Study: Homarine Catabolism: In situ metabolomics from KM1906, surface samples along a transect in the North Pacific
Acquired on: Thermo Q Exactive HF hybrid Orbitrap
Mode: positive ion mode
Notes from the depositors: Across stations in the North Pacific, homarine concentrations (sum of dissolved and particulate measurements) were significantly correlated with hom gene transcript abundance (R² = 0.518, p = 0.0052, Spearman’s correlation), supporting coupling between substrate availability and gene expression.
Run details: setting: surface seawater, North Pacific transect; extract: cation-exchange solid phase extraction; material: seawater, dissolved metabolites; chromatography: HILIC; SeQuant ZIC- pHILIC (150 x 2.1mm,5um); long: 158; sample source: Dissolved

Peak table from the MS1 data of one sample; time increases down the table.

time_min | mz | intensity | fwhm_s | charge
0.13 | 88.096 | 7.7e4 | 6 | -
0.13 | 87.056 | 5.1e4 | 16 | -
0.13 | 208.191 | 4.4e4 | 7 | -
0.13 | 324.217 | 3.0e4 | 31 | -
0.14 | 408.146 | 8.7e4 | 7 | -
0.14 | 132.121 | 7.8e4 | 16 | -
0.14 | 112.112 | 4.7e4 | 8 | -
0.14 | 107.071 | 4.7e4 | 12 | -
0.14 | 66.035 | 4.5e4 | 6 | -
0.14 | 156.102 | 3.4e4 | 12 | -
0.14 | 159.023 | 3.0e4 | 6 | -
0.14 | 152.128 | 2.6e4 | 22 | -
0.14 | 89.035 | 2.6e4 | 14 | -
0.16 | 365.104 | 7.7e4 | 6 | -
0.16 | 106.066 | 6.8e4 | 11 | -
0.16 | 312.230 | 6.1e4 | 15 | -
0.16 | 161.165 | 3.1e4 | 6 | -
0.17 | 367.094 | 5.8e4 | 10 | -
0.17 | 140.144 | 3.6e4 | 22 | -
0.19 | 354.099 | 3.5e4 | 16 | -
0.21 | 141.113 | 6.9e4 | 6 | -
0.21 | 388.212 | 4.2e4 | 15 | -
0.21 | 289.249 | 2.9e4 | 37 | -
0.21 | 218.212 | 2.2e4 | 25 | -
0.21 | 359.205 | 2.0e4 | 15 | -
0.22 | 95.019 | 4.2e4 | 10 | -
0.22 | 91.051 | 3.4e4 | 41 | -
0.22 | 358.234 | 3.2e4 | 13 | -
0.22 | 117.103 | 2.9e4 | 16 | -
0.22 | 536.166 | 2.9e4 | 90 | -
0.22 | 273.254 | 2.8e4 | 19 | -
0.22 | 249.185 | 1.5e4 | 6 | -
0.24 | 129.091 | 2.1e4 | 17 | -
0.25 | 85.051 | 1.8e4 | 10 | -
0.27 | 521.359 | 7.6e4 | 24 | -
0.27 | 358.202 | 6.5e4 | 76 | -
0.27 | 193.134 | 2.6e4 | 18 | -
0.27 | 172.133 | 1.7e4 | 7 | -
0.27 | 213.094 | 1.7e4 | 55 | -
0.28 | 216.095 | 5.3e4 | 15 | -
0.28 | 428.276 | 2.9e4 | 21 | -
0.28 | 228.123 | 1.5e4 | 6 | -
0.30 | 225.135 | 2.4e4 | 22 | -
0.30 | 166.144 | 2.2e4 | 40 | -
0.30 | 208.155 | 2.2e4 | 25 | -
0.30 | 124.040 | 1.7e4 | 9 | -
0.31 | 436.343 | 5.4e4 | 76 | -
0.31 | 144.081 | 3.1e4 | 21 | -
0.31 | 475.298 | 2.5e4 | 30 | -
0.31 | 227.367 | 2.4e4 | 16 | -
0.31 | 306.181 | 2.1e4 | 11 | -
0.31 | 196.081 | 2.1e4 | 33 | -
0.31 | 178.986 | 2.0e4 | 27 | -
0.31 | 399.891 | 1.9e4 | 19 | -
0.33 | 286.213 | 3.9e4 | 49 | -
0.33 | 193.002 | 3.3e4 | 8 | -
0.33 | 198.128 | 2.5e4 | 35 | -
0.33 | 156.991 | 2.3e4 | 35 | -
0.33 | 181.015 | 2.3e4 | 37 | -
0.33 | 427.141 | 2.3e4 | 16 | -
0.33 | 242.223 | 2.0e4 | 14 | -
0.33 | 382.083 | 1.9e4 | 20 | -
0.33 | 209.013 | 1.9e4 | 26 | -
0.35 | 126.075 | 2.0e4 | 28 | -
0.35 | 173.117 | 2.0e4 | 13 | -
0.36 | 270.038 | 1.8e4 | 37 | -
0.36 | 153.077 | 1.7e4 | 12 | -
0.36 | 142.086 | 1.5e4 | 8 | -
0.39 | 342.108 | 6.5e4 | 84 | -
0.39 | 234.918 | 3.2e4 | 15 | -
0.41 | 288.113 | 5.3e4 | 57 | -
0.41 | 230.916 | 1.6e4 | 4 | -
0.41 | 552.872 | 1.6e4 | 25 | -
0.41 | 131.107 | 1.6e4 | 6 | -
0.42 | 158.097 | 2.3e4 | 19 | -
0.42 | 287.121 | 2.1e4 | 41 | -
0.42 | 78.956 | 2.0e4 | 68 | -
0.42 | 246.243 | 2.0e4 | 17 | -
0.42 | 191.111 | 1.8e4 | 38 | -
0.44 | 208.170 | 1.8e4 | 11 | -
0.44 | 154.086 | 1.6e4 | 46 | -
0.46 | 82.053 | 3.7e4 | 90 | -
0.46 | 256.059 | 2.5e4 | 46 | -
0.46 | 183.030 | 2.3e4 | 49 | -
0.46 | 166.975 | 2.0e4 | 14 | -
0.46 | 275.278 | 1.6e4 | 8 | -
0.46 | 262.238 | 1.5e4 | 9 | -
0.47 | 150.092 | 2.1e4 | 28 | -
0.47 | 139.076 | 1.9e4 | 40 | -
0.47 | 234.207 | 1.8e4 | 10 | -
0.47 | 420.333 | 1.6e4 | 32 | -
0.47 | 164.107 | 1.5e4 | 13 | -
0.50 | 124.076 | 1.5e4 | 11 | -
0.52 | 323.270 | 1.6e4 | 9 | -
0.52 | 249.185 | 1.6e4 | 12 | -
0.52 | 142.086 | 1.5e4 | 7 | -
0.53 | 105.045 | 3.7e4 | 79 | -
0.53 | 184.038 | 3.1e4 | 65 | -
0.55 | 240.232 | 1.5e4 | 39 | -
0.56 | 383.114 | 2.0e4 | 37 | -
0.58 | 141.114 | 7.3e4 | 8 | -
0.58 | 394.353 | 2.2e4 | 16 | -
0.58 | 464.375 | 1.9e4 | 12 | -
0.58 | 227.201 | 1.7e4 | 28 | -
0.58 | 88.022 | 1.5e4 | 6 | -
0.58 | 226.211 | 1.5e4 | 9 | -
0.59 | 408.146 | 2.0e4 | 9 | -
0.61 | 123.041 | 1.6e4 | 7 | -
0.62 | 131.163 | 2.3e4 | 68 | -
0.62 | 145.170 | 1.7e4 | 13 | -
0.62 | 144.102 | 1.5e4 | 7 | -
0.64 | 166.050 | 2.3e4 | 52 | -
0.64 | 318.300 | 1.9e4 | 60 | -
0.64 | 416.374 | 1.8e4 | 74 | -
0.64 | 168.123 | 1.6e4 | 11 | -
0.64 | 350.327 | 1.5e4 | 9 | -
0.66 | 338.056 | 2.5e4 | 81 | -
0.66 | 399.395 | 1.5e4 | 22 | -
0.66 | 67.030 | 1.5e4 | 5 | -
0.67 | 438.380 | 2.2e4 | 23 | -
0.67 | 322.910 | 2.0e4 | 65 | -
0.69 | 437.346 | 1.8e4 | 35 | -
0.69 | 304.176 | 1.5e4 | 15 | -
0.70 | 243.055 | 3.7e4 | 55 | -
0.70 | 318.028 | 3.2e4 | 82 | -
0.70 | 384.146 | 1.9e4 | 15 | -
0.70 | 189.149 | 1.5e4 | 33 | -
0.70 | 332.280 | 1.5e4 | 11 | -
0.72 | 241.060 | 8.5e4 | 88 | -
0.72 | 158.097 | 2.0e4 | 12 | -
0.72 | 105.034 | 1.5e4 | 43 | -
0.72 | 252.025 | 1.5e4 | 16 | -
0.73 | 208.935 | 1.5e4 | 14 | -
0.75 | 306.181 | 1.7e4 | 36 | -
0.75 | 227.212 | 1.6e4 | 12 | -
0.75 | 228.123 | 1.6e4 | 17 | -
0.75 | 230.065 | 1.5e4 | 28 | -
0.76 | 255.075 | 3.1e4 | 48 | -
0.76 | 227.356 | 1.9e4 | 16 | -
0.76 | 185.154 | 1.9e4 | 48 | -
0.76 | 157.123 | 1.7e4 | 16 | -
0.76 | 482.406 | 1.5e4 | 24 | -
0.78 | 199.049 | 2.3e4 | 84 | -
0.78 | 104.107 | 1.8e4 | 61 | -
0.78 | 251.985 | 1.6e4 | 5 | -
0.80 | 275.278 | 1.7e4 | 41 | -
0.80 | 268.155 | 1.5e4 | 12 | -
0.81 | 129.139 | 1.6e4 | 28 | -
0.81 | 198.149 | 1.5e4 | 11 | -
0.83 | 164.107 | 1.7e4 | 7 | -
0.84 | 84.058 | 3.1e4 | 71 | -
0.84 | 153.128 | 1.6e4 | 30 | -
0.86 | 262.144 | 2.0e4 | 57 | -
0.87 | 227.351 | 1.7e4 | 8 | -
0.89 | 212.033 | 3.3e4 | 80 | -
0.89 | 193.095 | 1.7e4 | 26 | -
0.89 | 149.014 | 1.5e4 | 38 | -
0.89 | 394.353 | 1.5e4 | 13 | -
0.90 | 264.160 | 1.6e4 | 9 | -
0.90 | 168.123 | 1.6e4 | 7 | -
0.90 | 226.211 | 1.5e4 | 17 | -
0.92 | 230.248 | 5.7e4 | 97 | -
0.94 | 399.891 | 1.8e4 | 23 | -
0.94 | 126.075 | 1.7e4 | 23 | -
0.95 | 107.061 | 5.5e4 | 7 | -
0.95 | 82.066 | 2.0e4 | 48 | -
0.95 | 427.141 | 1.7e4 | 25 | -
0.95 | 212.165 | 1.6e4 | 12 | -
0.95 | 72.045 | 1.5e4 | 19 | -
0.95 | 188.128 | 1.5e4 | 31 | -
0.97 | 141.114 | 7.1e4 | 40 | -
0.97 | 96.045 | 6.4e4 | 22 | -
0.97 | 96.056 | 5.1e4 | 15 | -
0.97 | 120.056 | 4.8e4 | 14 | -
0.97 | 216.095 | 3.8e4 | 58 | -
0.97 | 123.056 | 3.4e4 | 10 | -
0.97 | 84.056 | 3.3e4 | 13 | -
0.97 | 110.072 | 3.1e4 | 20 | -
0.97 | 111.067 | 2.7e4 | 46 | -
0.97 | 113.046 | 2.5e4 | 4 | -
0.97 | 353.936 | 2.3e4 | 86 | -
0.97 | 70.041 | 2.3e4 | 6 | -
0.97 | 159.022 | 2.2e4 | 11 | -
0.97 | 97.051 | 2.1e4 | 18 | -
0.97 | 325.081 | 1.9e4 | 6 | -
0.97 | 262.238 | 1.7e4 | 21 | -
0.97 | 202.144 | 1.6e4 | 48 | -
0.97 | 422.870 | 1.5e4 | 68 | -
0.98 | 103.087 | 3.6e4 | 44 | -
0.98 | 108.045 | 2.0e4 | 19 | -
0.98 | 105.070 | 1.9e4 | 29 | -
0.98 | 100.040 | 1.6e4 | 11 | -
0.98 | 334.311 | 1.6e4 | 20 | -
1.00 | 69.045 | 3.6e4 | 36 | -
1.00 | 497.970 | 2.0e4 | 32 | -
1.00 | 124.040 | 1.8e4 | 28 | -
1.00 | 198.149 | 1.7e4 | 9 | -
1.00 | 133.064 | 1.6e4 | 33 | -
1.00 | 145.170 | 1.5e4 | 7 | -
1.03 | 330.264 | 1.7e4 | 36 | -
1.03 | 552.871 | 1.7e4 | 27 | -
1.03 | 213.065 | 1.7e4 | 78 | -
1.03 | 156.102 | 1.5e4 | 9 | -
1.04 | 399.109 | 2.0e4 | 66 | -
1.04 | 117.066 | 1.9e4 | 45 | -
1.06 | 166.144 | 1.9e4 | 31 | -
1.06 | 227.345 | 1.7e4 | 10 | -
1.06 | 199.144 | 1.7e4 | 15 | -
1.06 | 185.184 | 1.6e4 | 26 | -
1.06 | 180.102 | 1.6e4 | 10 | -
1.07 | 314.148 | 2.4e4 | 75 | -
1.09 | 146.980 | 5.9e4 | 79 | -
1.09 | 401.888 | 1.7e4 | 42 | -
1.09 | 181.015 | 1.6e4 | 33 | -
1.09 | 240.171 | 1.5e4 | 9 | -
1.09 | 240.919 | 1.5e4 | 17 | -
1.09 | 139.050 | 1.4e4 | 31 | -
1.11 | 202.217 | 1.5e4 | 9 | -
1.12 | 315.301 | 3.6e4 | 91 | -
1.12 | 251.223 | 2.1e4 | 21 | -
1.12 | 288.253 | 1.7e4 | 50 | -
1.12 | 343.154 | 1.6e4 | 14 | -
1.12 | 140.011 | 1.4e4 | 31 | -
1.14 | 400.888 | 5.6e4 | 89 | -
1.14 | 244.264 | 2.5e4 | 58 | -
1.14 | 172.097 | 1.7e4 | 69 | -
1.14 | 227.343 | 1.6e4 | 6 | -
1.14 | 425.267 | 1.6e4 | 26 | -
1.15 | 208.170 | 1.8e4 | 55 | -
1.17 | 139.076 | 1.7e4 | 21 | -
1.19 | 202.144 | 1.5e4 | 19 | -
1.19 | 67.030 | 1.5e4 | 38 | -
1.20 | 227.201 | 1.7e4 | 38 | -
1.20 | 154.134 | 1.6e4 | 26 | -
1.22 | 302.306 | 2.3e4 | 40 | -
1.23 | 367.332 | 1.5e4 | 9 | -
1.25 | 313.176 | 2.5e4 | 31 | -
1.25 | 125.082 | 1.9e4 | 64 | -
1.25 | 252.025 | 1.5e4 | 13 | -
1.26 | 478.866 | 2.1e4 | 26 | -
1.26 | 154.086 | 1.5e4 | 13 | -
1.26 | 196.081 | 1.5e4 | 16 | -
1.28 | 334.945 | 1.6e4 | 8 | -
1.28 | 208.155 | 1.5e4 | 25 | -
1.28 | 537.167 | 1.5e4 | 19 | -
1.30 | 127.112 | 1.5e4 | 23 | -
1.31 | 262.238 | 1.5e4 | 27 | -
1.33 | 251.991 | 4.0e4 | 74 | -
1.33 | 126.075 | 2.1e4 | 22 | -
1.33 | 382.877 | 1.7e4 | 17 | -
1.33 | 117.139 | 1.7e4 | 21 | -
1.34 | 256.264 | 4.1e4 | 42 | -
1.34 | 227.338 | 1.8e4 | 12 | -
1.36 | 141.114 | 8.5e4 | 34 | -
1.36 | 226.211 | 1.7e4 | 12 | -
1.37 | 234.185 | 3.4e4 | 37 | -
1.37 | 148.035 | 1.5e4 | 38 | -
1.39 | 223.977 | 4.8e4 | 87 | -
1.39 | 339.088 | 2.6e4 | 38 | -
1.42 | 702.214 | 3.8e4 | 6 | -
1.42 | 463.131 | 3.4e4 | 7 | -
1.42 | 354.051 | 3.4e4 | 39 | -
1.42 | 703.215 | 2.7e4 | 6 | 1
1.44 | 628.196 | 6.6e4 | 6 | 1
1.44 | 554.177 | 6.5e4 | 6 | 1
1.44 | 335.011 | 5.9e4 | 6 | -
1.44 | 776.233 | 3.4e4 | 4 | 1
1.44 | 532.440 | 3.0e4 | 7 | -
1.44 | 371.102 | 2.8e4 | 6 | -
1.44 | 391.074 | 2.4e4 | 4 | -
1.44 | 243.207 | 2.1e4 | 56 | -
1.44 | 332.186 | 2.1e4 | 14 | -
1.44 | 158.097 | 2.0e4 | 7 | -
1.44 | 610.185 | 1.8e4 | 8 | -
1.44 | 394.353 | 1.5e4 | 4 | -
1.45 | 480.158 | 5.6e4 | 7 | -
1.45 | 389.112 | 4.4e4 | 7 | -
1.45 | 560.472 | 3.1e4 | 7 | -
1.45 | 312.041 | 2.3e4 | 47 | -
1.45 | 355.369 | 2.2e4 | 14 | -
1.45 | 406.138 | 2.0e4 | 6 | -
1.45 | 197.129 | 1.5e4 | 12 | -
1.47 | 223.064 | 3.4e4 | 7 | -
1.47 | 297.083 | 3.0e4 | 7 | -
1.47 | 437.346 | 1.7e4 | 25 | -
1.48 | 65.027 | 1.6e4 | 29 | -
1.50 | 488.302 | 4.1e4 | 8 | -
1.50 | 228.232 | 3.6e4 | 44 | -
1.50 | 256.166 | 2.6e4 | 31 | -
1.50 | 154.123 | 1.5e4 | 21 | -
1.51 | 473.265 | 3.3e4 | 12 | -
1.51 | 208.181 | 1.7e4 | 8 | -
1.53 | 273.097 | 2.2e4 | 7 | -
1.53 | 71.050 | 1.7e4 | 9 | -
1.54 | 264.145 | 7.4e4 | 6 | -
1.54 | 280.176 | 6.1e4 | 12 | -
1.54 | 294.155 | 2.7e4 | 9 | -
1.54 | 268.155 | 2.5e4 | 6 | -
1.54 | 246.149 | 2.4e4 | 10 | -
1.54 | 281.139 | 1.9e4 | 6 | -
1.54 | 304.248 | 1.7e4 | 6 | -
1.56 | 294.952 | 7.3e4 | 68 | -
1.56 | 354.099 | 5.0e4 | 21 | -
1.56 | 190.050 | 4.7e4 | 21 | -
1.56 | 322.186 | 4.6e4 | 8 | -
1.56 | 228.105 | 4.0e4 | 9 | -
1.56 | 150.027 | 3.6e4 | 13 | -
1.56 | 239.107 | 3.3e4 | 10 | -
1.56 | 308.207 | 3.3e4 | 9 | -
1.56 | 202.180 | 3.0e4 | 13 | -
1.56 | 329.005 | 2.7e4 | 8 | -
1.56 | 680.481 | 2.4e4 | 25 | -
1.56 | 327.009 | 2.3e4 | 9 | -
1.56 | 113.071 | 1.8e4 | 7 | -
1.58 | 199.170 | 4.6e4 | 7 | -
1.58 | 267.196 | 4.2e4 | 7 | -
1.58 | 207.018 | 4.2e4 | 17 | -
1.58 | 234.170 | 3.4e4 | 17 | -
1.58 | 233.175 | 3.3e4 | 11 | -
1.58 | 277.129 | 3.3e4 | 10 | -
1.58 | 254.139 | 2.8e4 | 11 | -
1.58 | 396.916 | 2.8e4 | 22 | -
1.58 | 237.185 | 2.7e4 | 7 | -
1.59 | 292.223 | 5.7e4 | 10 | -
1.59 | 258.207 | 4.6e4 | 9 | -
1.59 | 328.223 | 3.0e4 | 9 | -
1.59 | 282.170 | 2.5e4 | 8 | -
1.61 | 227.103 | 5.0e4 | 7 | -
1.61 | 250.165 | 4.8e4 | 7 | -
1.61 | 310.223 | 4.6e4 | 9 | -
1.61 | 293.196 | 3.8e4 | 12 | -
1.61 | 266.160 | 3.3e4 | 9 | -
1.61 | 279.180 | 2.8e4 | 7 | -
1.61 | 177.128 | 2.5e4 | 5 | -
1.61 | 84.058 | 2.3e4 | 5 | -
1.61 | 397.141 | 2.2e4 | 6 | -
1.61 | 249.206 | 2.2e4 | 9 | -
1.61 | 135.117 | 2.1e4 | 11 | -
1.61 | 218.211 | 1.5e4 | 7 | -
1.62 | 171.138 | 8.1e4 | 12 | -
1.62 | 157.123 | 7.0e4 | 12 | -
1.62 | 261.121 | 6.8e4 | 23 | -
1.62 | 185.154 | 5.5e4 | 10 | -
1.62 | 246.134 | 3.7e4 | 11 | -
1.62 | 237.149 | 3.7e4 | 14 | -
1.62 | 186.185 | 3.4e4 | 17 | -
1.62 | 294.228 | 3.3e4 | 9 | -
1.62 | 235.169 | 3.3e4 | 10 | -
1.62 | 286.202 | 3.0e4 | 15 | -
1.62 | 270.207 | 2.3e4 | 11 | -
1.62 | 228.150 | 2.2e4 | 6 | -
1.62 | 167.143 | 2.1e4 | 10 | -
1.62 | 396.395 | 2.1e4 | 5 | -
1.62 | 304.176 | 2.1e4 | 14 | -
1.62 | 272.222 | 2.1e4 | 9 | -
1.62 | 104.107 | 1.9e4 | 6 | -
1.62 | 213.278 | 1.8e4 | 6 | -
1.64 | 165.091 | 8.7e4 | 16 | -
1.64 | 123.081 | 8.6e4 | 18 | -
1.64 | 172.170 | 8.6e4 | 10 | -
1.64 | 195.138 | 7.9e4 | 17 | -
1.64 | 236.073 | 5.5e4 | 27 | -
1.64 | 213.149 | 5.3e4 | 21 | -
1.64 | 316.189 | 5.0e4 | 17 | -
1.64 | 153.128 | 4.8e4 | 8 | -
1.64 | 391.961 | 4.6e4 | 10 | -
1.64 | 296.207 | 3.6e4 | 9 | -
1.64 | 288.181 | 3.5e4 | 15 | -
1.64 | 211.170 | 2.9e4 | 19 | -
1.64 | 324.238 | 2.5e4 | 5 | -
1.64 | 522.951 | 2.1e4 | 5 | -
1.65 | 280.212 | 8.2e4 | 11 | -
1.65 | 272.143 | 6.8e4 | 9 | -
1.65 | 199.133 | 6.3e4 | 8 | -
1.65 | 313.996 | 6.2e4 | 15 | -
1.65 | 225.149 | 5.8e4 | 9 | -
1.65 | 113.060 | 4.2e4 | 24 | -
1.65 | 274.130 | 4.0e4 | 7 | -
1.65 | 469.939 | 3.6e4 | 10 | -
1.65 | 193.123 | 3.5e4 | 10 | -
1.65 | 147.080 | 3.3e4 | 16 | -
1.65 | 473.958 | 2.9e4 | 5 | -
1.65 | 274.165 | 2.9e4 | 11 | -
1.65 | 192.123 | 2.6e4 | 9 | -
1.67 | 221.138 | 8.7e4 | 8 | -
1.67 | 177.149 | 6.4e4 | 8 | -
1.67 | 266.196 | 5.8e4 | 8 | -
1.67 | 199.054 | 4.1e4 | 18 | -
1.67 | 271.202 | 2.8e4 | 7 | -
1.67 | 264.160 | 2.5e4 | 11 | -
1.67 | 71.069 | 2.2e4 | 11 | -
1.68 | 109.065 | 8.2e4 | 15 | -
1.68 | 250.051 | 7.1e4 | 10 | -
1.68 | 211.133 | 6.5e4 | 18 | -
1.68 | 77.039 | 5.3e4 | 17 | -
1.68 | 155.070 | 5.0e4 | 8 | -
1.68 | 197.154 | 4.7e4 | 10 | -
1.68 | 276.181 | 2.6e4 | 10 | -
1.70 | 255.102 | 5.6e4 | 6 | -
1.70 | 335.978 | 5.1e4 | 17 | -
